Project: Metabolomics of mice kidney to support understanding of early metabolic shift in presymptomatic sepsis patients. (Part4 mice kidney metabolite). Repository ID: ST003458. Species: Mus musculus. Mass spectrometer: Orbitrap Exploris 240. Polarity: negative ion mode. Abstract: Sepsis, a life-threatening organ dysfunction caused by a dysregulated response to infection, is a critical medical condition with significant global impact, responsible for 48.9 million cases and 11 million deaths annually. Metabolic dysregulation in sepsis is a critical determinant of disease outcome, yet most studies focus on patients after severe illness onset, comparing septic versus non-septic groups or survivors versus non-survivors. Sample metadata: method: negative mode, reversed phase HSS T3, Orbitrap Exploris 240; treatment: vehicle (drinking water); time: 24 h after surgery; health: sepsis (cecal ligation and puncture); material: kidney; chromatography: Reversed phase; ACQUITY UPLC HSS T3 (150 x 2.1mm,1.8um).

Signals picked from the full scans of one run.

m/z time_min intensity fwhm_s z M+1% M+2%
348.859 1.91 2.2e5 13 - - -
303.029 1.91 1.2e5 3 - - -
291.992 1.91 1.1e5 3 - - -
305.029 1.91 8.6e4 3 - - -
511.793 1.91 8.4e4 13 1 30 -
331.962 1.91 8.3e4 3 - - -
274.859 1.91 8.0e4 14 1 13 -
302.021 1.91 7.4e4 3 - - -
272.173 1.93 3.0e5 3 1 12 -
134.865 1.93 2.4e5 6 - - -
332.110 1.93 1.1e5 3 - - -
239.903 1.93 9.7e4 13 - - -
339.838 1.93 8.1e4 7 1 17 37
336.859 1.93 6.9e4 14 - - -
162.839 1.94 4.2e5 5 1 4 30
160.842 1.94 4.1e5 5 - - -
272.958 1.94 1.6e5 3 - - -
258.978 1.94 1.3e5 3 - - -
128.035 1.94 1.3e5 3 - - -
126.881 1.94 1.1e5 5 - - -
304.984 1.94 9.9e4 3 - - -
183.848 1.94 9.2e4 4 - - -
170.871 1.94 9.0e4 11 - - -
305.992 1.94 8.9e4 3 - - -
463.923 1.94 8.8e4 3 - - -
170.833 1.94 8.7e4 14 - - -
256.955 1.94 8.3e4 13 - - -
284.926 1.94 7.0e4 3 - - -
187.861 1.94 6.9e4 4 - - -
116.035 1.95 7.0e4 3 - - -
124.007 1.96 2.1e5 6 - - -
333.121 1.96 2.0e5 3 1 18 -
244.167 1.96 1.4e5 4 - - -
119.035 1.97 3.6e5 3 - - -
243.900 1.97 2.8e5 3 - - -
245.897 1.97 1.6e5 3 - - -
257.819 1.97 1.3e5 13 - - -
207.923 1.97 7.5e4 3 - - -
317.937 1.98 3.3e5 4 1 9 61
173.926 1.98 1.4e5 7 - - -
255.822 1.98 1.3e5 13 - - -
201.957 1.98 1.3e5 3 - - -
119.908 1.98 1.1e5 3 - - -
85.947 1.98 1.0e5 7 - - -
101.934 1.98 8.3e4 3 - - -
274.105 1.98 7.7e4 4 - - -
115.921 1.98 7.2e4 4 - - -
219.845 2.01 2.3e5 13 - - -
180.900 2.01 9.2e4 13 - - -
229.874 2.02 1.7e5 13 - - -
221.842 2.02 1.6e5 12 - - -
307.856 2.02 8.8e4 13 - - -
102.934 2.02 7.3e4 4 - - -
144.923 2.03 1.4e5 7 - - -
148.879 2.03 1.0e5 14 - - -
165.844 2.03 8.5e4 7 - - -
228.846 2.03 8.1e4 8 - - -
197.902 2.04 4.3e5 6 - - -
161.850 2.04 2.3e5 7 - - -
163.847 2.04 2.3e5 7 - - -
209.834 2.04 1.9e5 6 - - -
197.808 2.04 1.7e5 13 - - -
187.874 2.04 1.7e5 6 - - -
199.899 2.04 1.6e5 6 - - -
219.863 2.04 1.6e5 6 - - -
195.811 2.04 1.4e5 14 - - -
129.867 2.04 1.3e5 8 - - -
189.871 2.04 1.3e5 6 - - -
238.875 2.04 1.2e5 7 - - -
123.902 2.04 1.2e5 25 - - -
153.913 2.04 1.2e5 7 - - -
213.873 2.04 9.6e4 6 - - -
265.890 2.04 9.2e4 6 - - -
223.902 2.04 8.8e4 13 - - -
293.885 2.04 8.4e4 8 - - -
123.878 2.04 8.1e4 7 - - -
133.907 2.04 7.9e4 13 - - -
199.805 2.04 7.9e4 14 - - -
143.884 2.04 7.0e4 7 - - -
283.856 2.04 6.9e4 7 - - -
201.958 2.07 1.4e5 5 - - -
157.968 2.07 8.9e4 5 - - -
213.889 2.08 3.3e5 11 - - -
215.886 2.08 2.3e5 11 - - -
313.004 2.09 3.1e5 4 1 13 -
178.920 2.09 2.6e5 6 - - -
203.014 2.09 1.4e5 4 - - -
221.012 2.09 1.2e5 3 - - -
87.009 2.09 1.2e5 4 - - -
201.038 2.09 9.7e4 4 - - -
375.918 2.09 9.3e4 4 - - -
376.927 2.09 8.8e4 4 - - -
115.021 2.09 7.7e4 6 - - -
240.984 2.09 7.7e4 3 - - -
155.952 2.10 4.0e5 3 - - -
202.079 2.10 3.7e5 5 1 15 -
229.952 2.10 3.1e5 4 - - -
268.978 2.10 3.0e5 4 1 9 -
232.976 2.10 2.9e5 4 - - -
241.974 2.10 2.6e5 3 - - -
